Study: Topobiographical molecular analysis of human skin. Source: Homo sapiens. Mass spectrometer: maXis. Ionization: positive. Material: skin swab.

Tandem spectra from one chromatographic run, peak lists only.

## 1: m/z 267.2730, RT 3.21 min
strong (>30%): 111.1123 249.1107 265.1407 211.2115 109.1012 249.1483 265.1037 177.1544 136.0799 249.2540 123.1161 149.0595 97.0978 138.1402 151.1397 180.1839 229.2192 125.1329 155.1797 226.8220 145.0669 168.0755 193.0863 193.1388 113.1321 127.1487 159.0749 207.1323

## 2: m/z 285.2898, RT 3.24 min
strong (>30%): 283.1461 109.1003 108.0849 121.1005 139.1102 167.1420 153.1224 181.1558 187.1670 283.0926 147.0806
medium (5-30%): 125.0618 173.1524 176.1134 221.1568 98.1015 163.1472 169.1185 250.1469 99.0688 115.0754 125.0964 159.1406 182.1589 215.1993 184.1673 195.1806 201.1775

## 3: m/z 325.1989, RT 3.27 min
strong (>30%): 285.2766
medium (5-30%): 303.2875 267.2662 325.1947 286.2815 103.0749 323.1847 195.1001 203.1077 287.1194 249.2619 125.0596 177.1333 214.1934 309.2266 125.0930 127.0709 271.1634 323.1378 109.1003 151.0786 193.1389 304.1691 198.0828 101.0216 161.0823 313.2231 123.0115

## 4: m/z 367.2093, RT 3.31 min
strong (>30%): 367.2076 365.1321
medium (5-30%): 365.1852 251.1225 309.1633 291.1502 181.0845 215.1458 191.1353 195.1046 347.2272 153.1039 105.0679 115.0519 265.1371 293.1695 109.0690 237.1344 242.0591 312.1331 365.0554 141.0672 199.0941 328.3666 330.1633 289.1505 310.1687 293.1307

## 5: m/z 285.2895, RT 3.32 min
strong (>30%): 103.0745 215.2129 95.0846 121.0983 139.1125 243.2318 283.1523 201.1832 249.1065 182.1589 232.1105 99.0459 131.1059 137.1326 249.1819
medium (5-30%): 117.0846 155.1451 173.1491 247.2436 265.2508 97.1037 101.0615 247.1273 223.1234 242.0498 276.0997 145.0454 159.0774

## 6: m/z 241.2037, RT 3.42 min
strong (>30%): 241.2018
medium (5-30%): 109.1010 225.1434 123.1165 95.0849 239.2360 239.1222 124.1209 209.1504
weak (<5%): 223.1298 207.1380 161.1251 141.0908 202.1806 125.1330 137.1352 163.0754 221.1153 123.0820 173.0490 213.9140 225.0987 127.0753 181.0497 203.1316 224.1381 239.0837 98.0956

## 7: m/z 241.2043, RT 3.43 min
strong (>30%): 241.2021
medium (5-30%): 123.1157 239.2344 137.1373 95.0842 223.2100 109.1009 225.1841 218.0936 221.2238
weak (<5%): 220.0847 155.1500 239.1598 194.0821 224.1342 137.9720 178.0102 183.1369 202.1382 163.0734 177.0142 179.1074 209.1507 239.1383 143.1148 158.1510 93.0675 155.0658

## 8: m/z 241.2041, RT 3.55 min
strong (>30%): 241.2025
medium (5-30%): 123.1162 239.2337 121.0990 95.0864 109.1022 178.0818 110.1117 163.1149 239.1237
weak (<5%): 121.0240 165.1634 151.1055 227.1678 124.1209 127.0721 173.1236 224.1650 101.0555 148.9746 155.1080 217.1071 220.1202 96.0896 133.0977 137.1292 151.1432 93.0676

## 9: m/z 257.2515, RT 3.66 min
strong (>30%): 103.0740 125.0974 219.2059 131.1082 201.1867 112.0773 139.1083 173.1520 117.0894 153.1228 210.1448 137.1326
medium (5-30%): 205.1171 104.0782 123.1122 174.1548 111.0823 149.1298 195.1083 127.1104 173.1183 192.1674 216.1999 111.1165 145.1197 171.0996 195.1777 240.2252

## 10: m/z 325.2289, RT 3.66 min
strong (>30%): 285.2763 286.2783
medium (5-30%): 267.2734 303.2869 325.2287 167.1438 95.0826 249.2582 323.1772 233.1644 127.1471 137.1349 205.1826 227.0826 132.0858 304.2834 153.1250 239.1294 91.0517 291.2270 127.1090 180.9079 199.1615 209.1856 242.1581 103.0741 145.0485 159.0815

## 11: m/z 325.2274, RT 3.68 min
strong (>30%): 285.2772
medium (5-30%): 303.2851 286.2801 267.2672 219.1761 323.1757 109.1010 167.1386 249.2581 287.2843 91.0494 123.1195 173.0216 293.1778 264.1539 111.1238 265.2570 103.0741 118.0914 290.1525 89.0571 111.0798 121.1005 168.0523 185.1496 195.1842 229.2099 236.1657

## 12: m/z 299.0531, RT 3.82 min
strong (>30%): 299.0514 297.0533 257.2458
medium (5-30%): 258.2503 275.2586 239.2386 160.9727 158.9736 200.9886 109.0980 174.9897 259.2533 231.0243 257.0020 103.0539 263.1248 213.0019 277.0453 149.1153 182.0864 225.1513 251.0590 256.1437
weak (<5%): 109.0700 121.0567 124.0123 197.0487 240.1974

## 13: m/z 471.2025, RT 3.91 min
strong (>30%): 309.1461 310.1481
medium (5-30%): 469.2390 261.1039 235.1049 109.0627 236.0740 438.2091 210.1505 231.1241 95.0516 240.0742 451.2651 235.0789 169.0461 297.0611 308.3790 453.2312 116.0628 356.1755 146.0720 155.0881 159.0874 167.1078 177.1200 277.1266 436.2054 119.0483

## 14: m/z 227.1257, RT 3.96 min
strong (>30%): 227.1240
medium (5-30%): 207.1343 149.0644 101.0595 163.9397 209.1504 153.1309 173.1524 171.0580 188.0828 208.1035 207.1610 141.0695 159.0123 184.1176 145.9273

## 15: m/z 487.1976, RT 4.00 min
strong (>30%): 325.1413
medium (5-30%): 326.1435 261.1137 163.0396 485.2351 485.2736 107.0482 131.0499 133.0847 251.1252 475.3089 95.0827 148.0491 155.0939 211.0566 262.0288 357.1594 168.1065 179.0649 391.1624 124.0839 146.0366 360.6585 122.0278 123.0423 134.0651 91.0570 120.0548

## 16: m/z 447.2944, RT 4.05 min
strong (>30%): 447.2900
medium (5-30%): 413.2117 227.1281 411.2685 393.2638 445.2371 433.2065 97.1037 349.2567 414.2163 249.1427 268.1988 243.1161 139.0531 205.0887 209.0712 102.0654 107.0848 170.0869 216.0976 243.1585 163.0768 375.2291 379.3116 179.0063 234.0835 237.1046 123.1173

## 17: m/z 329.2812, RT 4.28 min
strong (>30%): 226.2159
medium (5-30%): 227.2169 286.2832 268.2686 149.0586 127.0753 272.0972 272.2349 226.2597
weak (<5%): 229.1696 249.1599 237.8706 318.2181 151.1104 199.0633 303.2993 314.2693 105.0299 123.1129 125.0952 135.1169 145.0957 159.0524 159.1362 177.0844 289.2151 157.0876 286.8026

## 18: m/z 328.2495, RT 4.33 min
strong (>30%): 285.2773 328.2465 269.1729
medium (5-30%): 286.2799 287.2841 109.1021 185.1522 303.2875 143.0877 271.1828 135.0475 95.0852 219.0947 131.0572 117.1006 159.1225 167.1420 107.0489 168.1425 305.7346 124.1164 146.0695 183.0911 210.1216 226.0620 311.1891 102.0552 303.1814

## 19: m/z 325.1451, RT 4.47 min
strong (>30%): 285.2781 267.2644 303.2863
medium (5-30%): 286.2800 325.1406 109.1011 215.2012 263.1660 123.1195 207.1351 247.2523 111.1111 115.0753 107.0841 169.0383 172.9875 263.2047 264.1183 285.0041 163.1427 173.0712 191.0638 203.1060 99.0430 109.0253 133.0678 181.1540 195.1736

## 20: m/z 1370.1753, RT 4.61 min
strong (>30%): 240.2309 343.2942
medium (5-30%): 241.2353 1028.8772 685.5847 1027.8689 344.2981 686.5824 365.2733 533.4224 1370.1565
weak (<5%): 1030.8582 317.1761 707.5603 1029.8801 569.3527 120.0874 273.1442 345.3037 397.2253 398.2165 687.2628 161.0393 200.1136 280.7639 299.2994 330.1956 337.1064

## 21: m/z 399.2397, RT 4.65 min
strong (>30%): 399.2348 183.0263 373.0873 312.0557 397.2213 171.1010 227.1263 215.0262 299.1103 301.1355 191.0995 259.0672 283.0874 310.1761 261.1090 162.0728 189.0519 258.0528 165.0612 282.0547 328.0783 329.0566 343.0739 381.3081 157.0966 224.1321 251.1345 278.1748

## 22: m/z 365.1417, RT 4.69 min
strong (>30%): 125.0951 164.0761 279.1174 316.9532 91.0493 363.2112 126.0560 267.0376 350.0741 209.9863 272.8914 307.1582 311.2451 327.2516 109.0606 266.1838 284.8497 331.2046 363.1755

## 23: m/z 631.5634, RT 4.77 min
strong (>30%): 316.2828 317.2850
medium (5-30%): 298.2687 280.2615 133.0826 164.0990 222.1453 250.2514 629.4113 127.0753 551.4403 628.3432 177.1131 613.3266 102.0704 197.1966 195.1388 168.1021 236.2420 212.7930 235.8144 281.2658 120.0787 155.0980 193.1139 359.2551 125.0951 171.1151

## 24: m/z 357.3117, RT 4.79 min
strong (>30%): 254.2451
medium (5-30%): 163.0740 255.2488 105.0325 125.0974 336.1765 286.1196 127.0709 233.1111 221.1420 339.2198 105.0719 123.0445 252.2260 254.2110 155.1129 217.1129 240.2345 256.2583 280.0883 314.1385 325.2721
weak (<5%): 355.2644

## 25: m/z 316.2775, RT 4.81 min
strong (>30%): 280.2619
medium (5-30%): 298.2743 250.2509 281.2624 149.0572 197.1908 282.2709
weak (<5%): 163.1149 263.2369 300.2807 255.1234 251.2590 249.2070 297.1433 124.1209 218.1366 93.0561 129.0892 299.2751 94.0637 110.0606 139.0578 147.1505 153.1211 244.0211 251.2280 299.1571 105.0323

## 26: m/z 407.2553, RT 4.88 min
strong (>30%): 407.2509
medium (5-30%): 389.2452 121.0406 341.2402 131.0845 235.1431 405.2200 139.0483 261.2165 195.0276 297.1774 270.0838 391.1974 150.9563 269.1925 390.2439 405.2651

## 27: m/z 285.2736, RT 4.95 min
strong (>30%): 125.0954 240.2263 103.0728 247.2422 268.2635 243.2325 223.2079 251.1662 153.1285 117.0864 205.1599 102.0694 113.1301 195.1167 97.1018 198.1304 109.1002 133.1037 163.1400 227.2145 107.0807 158.9672 173.1494 181.1541 95.0866 187.1733 219.1832 251.9009

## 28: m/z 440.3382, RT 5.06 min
strong (>30%): 440.3351
medium (5-30%): 340.3193 279.2315 263.1576 438.2456 381.2605 125.0930 164.0023 437.2441 234.1535 365.1998 159.1025 175.1332 229.0372 318.6794 362.1136 382.0541 405.2181 95.0827 308.1941 113.9690 145.1053 309.1931 314.1104 386.4698 145.0167 239.0864 245.2276

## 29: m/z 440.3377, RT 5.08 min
strong (>30%): 440.3349
medium (5-30%): 307.1759 180.1040 199.0690 423.2809 437.2331
weak (<5%): 215.0614 359.6814 320.1435 342.2183 400.2668 179.1501 225.1365 298.1211 312.1404 339.1687 437.2990 211.0220 227.1247 125.0019 138.9992 139.0742 189.1095 259.2013 275.1295 277.1679 279.2354 322.0531

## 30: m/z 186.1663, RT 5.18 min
strong (>30%): 186.1659
medium (5-30%): 128.1057 163.9373 156.1387 114.0886 161.1226 143.0910 145.9303 136.1055 140.1030 143.1124 144.1226 107.0827 142.1197 104.0716
